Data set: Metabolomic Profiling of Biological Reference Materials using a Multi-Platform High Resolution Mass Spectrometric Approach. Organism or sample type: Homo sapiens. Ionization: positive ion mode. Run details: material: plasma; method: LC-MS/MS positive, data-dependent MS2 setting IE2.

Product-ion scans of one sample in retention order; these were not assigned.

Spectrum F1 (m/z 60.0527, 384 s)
* 59.931,11
* 60.045,416
* 60.053,1000
* 60.081,563

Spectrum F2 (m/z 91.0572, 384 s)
* 55.055,18
* 55.935,33
* 61.011,32
* 62.990,34
* 65.039,33
* 72.937,1000
* 73.047,268
* 79.021,65
* 81.000,47
* 91.058,849

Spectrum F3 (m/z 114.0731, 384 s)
* 55.935,13
* 68.050,16
* 72.081,25
* 72.937,1000
* 73.047,40
* 86.060,10
* 86.071,16
* 90.948,670
* 91.057,181
* 108.958,170

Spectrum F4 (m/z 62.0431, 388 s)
* 62.032,207
* 62.037,683
* 62.043,1000

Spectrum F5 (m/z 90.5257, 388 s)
* 55.935,34
* 61.011,21
* 62.990,24
* 65.039,34
* 71.929,68
* 72.081,148
* 72.937,1000
* 73.047,231
* 79.021,46
* 81.000,41

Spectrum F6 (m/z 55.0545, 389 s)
* 51.023,14
* 53.002,173
* 53.039,384
* 55.054,1000

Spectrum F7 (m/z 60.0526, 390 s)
* 54.006,12
* 60.053,1000

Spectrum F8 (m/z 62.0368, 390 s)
* 56.471,53
* 59.897,49
* 62.037,1000

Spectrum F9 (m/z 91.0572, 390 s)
* 55.935,22
* 61.011,36
* 62.990,23
* 65.039,43
* 72.937,1000
* 73.047,279
* 78.964,16
* 79.021,68
* 81.000,35
* 91.058,932

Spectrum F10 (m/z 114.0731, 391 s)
* 55.935,22
* 68.050,21
* 72.081,31
* 72.937,1000
* 73.047,44
* 86.071,21
* 90.948,676
* 91.057,182
* 108.958,161

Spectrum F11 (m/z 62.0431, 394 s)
* 57.939,34
* 62.043,1000

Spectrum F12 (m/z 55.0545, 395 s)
* 51.023,12
* 53.003,161
* 53.014,23
* 53.039,382
* 55.055,1000

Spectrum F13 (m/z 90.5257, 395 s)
* 55.934,25
* 61.011,34
* 62.990,23
* 65.039,43
* 71.929,68
* 72.081,217
* 72.937,1000
* 73.047,281
* 79.021,64
* 81.000,51

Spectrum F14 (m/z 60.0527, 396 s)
* 54.006,7
* 60.053,1000

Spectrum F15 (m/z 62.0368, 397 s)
* 55.041,42
* 59.602,45
* 62.037,1000

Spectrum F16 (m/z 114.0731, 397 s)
* 55.935,15
* 68.050,21
* 72.081,25
* 72.937,1000
* 73.047,43
* 86.071,20
* 90.948,671
* 91.057,152
* 108.958,168

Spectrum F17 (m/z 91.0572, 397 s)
* 55.935,18
* 61.011,23
* 62.990,34
* 65.039,29
* 72.937,1000
* 73.047,250
* 75.026,14
* 79.021,61
* 81.000,37
* 91.058,779

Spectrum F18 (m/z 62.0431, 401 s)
* 50.225,32
* 52.256,32
* 53.858,34
* 58.098,34
* 62.043,1000

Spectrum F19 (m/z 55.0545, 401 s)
* 50.015,8
* 51.023,13
* 53.003,166
* 53.039,365
* 55.054,1000

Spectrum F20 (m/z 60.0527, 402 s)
* 50.923,7
* 54.006,10
* 60.053,1000

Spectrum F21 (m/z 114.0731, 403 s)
* 55.935,17
* 68.050,28
* 72.081,47
* 72.937,1000
* 73.047,39
* 86.060,11
* 86.071,21
* 90.948,683
* 91.057,198
* 108.958,163

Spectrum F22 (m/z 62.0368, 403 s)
* 54.372,47
* 58.363,54
* 62.037,1000

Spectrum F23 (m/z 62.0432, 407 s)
* 52.930,41
* 62.043,1000

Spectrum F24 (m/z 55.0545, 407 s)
* 51.023,16
* 53.002,173
* 53.039,334
* 55.054,1000

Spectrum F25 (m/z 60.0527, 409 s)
* 54.006,8
* 60.053,1000

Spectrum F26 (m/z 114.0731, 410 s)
* 55.935,17
* 68.050,30
* 72.081,40
* 72.937,1000
* 73.047,49
* 86.071,23
* 90.948,669
* 91.057,208
* 108.958,170

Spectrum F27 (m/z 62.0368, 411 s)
* 62.032,311
* 62.037,618
* 62.043,1000

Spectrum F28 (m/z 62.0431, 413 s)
* 62.032,241
* 62.037,598
* 62.043,1000

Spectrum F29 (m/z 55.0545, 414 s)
* 51.023,15
* 53.003,163
* 53.014,32
* 53.039,376
* 55.054,1000

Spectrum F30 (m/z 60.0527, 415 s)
* 54.006,13
* 60.053,1000
